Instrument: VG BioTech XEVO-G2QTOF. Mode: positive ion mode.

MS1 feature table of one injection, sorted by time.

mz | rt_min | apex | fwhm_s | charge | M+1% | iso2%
817.328 | 4.96 | 1.8e2 | 8 | - | - | -
217.164 | 4.96 | 1.1e2 | 9 | - | - | -
678.264 | 4.97 | 3.9e2 | 4 | - | - | -
612.266 | 4.97 | 3.2e2 | 4 | - | - | -
163.040 | 4.97 | 2.8e2 | 7 | - | - | -
680.253 | 4.97 | 2.4e2 | 8 | - | - | -
622.263 | 4.97 | 2.0e2 | 5 | - | - | -
215.175 | 4.97 | 1.3e2 | 10 | - | - | -
369.124 | 4.97 | 1.3e2 | 5 | - | - | -
345.304 | 4.97 | 1.3e2 | 3 | - | - | -
652.314 | 4.97 | 1.2e2 | 6 | - | - | -
411.243 | 4.98 | 4.0e2 | 5 | - | - | -
211.171 | 4.98 | 3.8e2 | 3 | - | - | -
177.053 | 4.98 | 1.9e2 | 5 | - | - | -
309.278 | 4.98 | 1.1e2 | 6 | - | - | -
459.227 | 4.99 | 4.8e2 | 4 | - | - | -
632.264 | 4.99 | 2.1e2 | 5 | - | - | -
169.976 | 4.99 | 1.9e2 | 4 | - | - | -
233.187 | 4.99 | 1.7e2 | 10 | - | - | -
622.239 | 4.99 | 1.3e2 | 7 | - | - | -
473.290 | 5.00 | 3.0e2 | 2 | - | - | -
680.226 | 5.00 | 1.8e2 | 9 | - | - | -
233.191 | 5.00 | 1.7e2 | 6 | - | - | -
203.179 | 5.00 | 1.5e2 | 20 | - | - | -
159.114 | 5.00 | 1.4e2 | 7 | - | - | -
182.988 | 5.00 | 1.3e2 | 3 | - | - | -
650.228 | 5.00 | 2.4e2 | 5 | - | - | -
251.144 | 5.00 | 1.5e2 | 12 | - | - | -
628.271 | 5.00 | 1.5e2 | 3 | - | - | -
211.132 | 5.00 | 1.4e2 | 5 | - | - | -
692.241 | 5.01 | 2.4e2 | 4 | - | - | -
646.266 | 5.04 | 3.7e2 | 6 | - | - | -
529.217 | 5.04 | 1.9e2 | 6 | - | - | -
135.118 | 5.04 | 1.8e2 | 9 | - | - | -
533.263 | 5.04 | 1.8e2 | 12 | - | - | -
190.958 | 5.04 | 1.5e2 | 7 | - | - | -
225.148 | 5.04 | 1.4e2 | 11 | - | - | -
513.213 | 5.04 | 1.4e2 | 6 | - | - | -
169.125 | 5.04 | 1.2e2 | 6 | - | - | -
610.150 | 5.05 | 3.2e2 | 6 | - | - | -
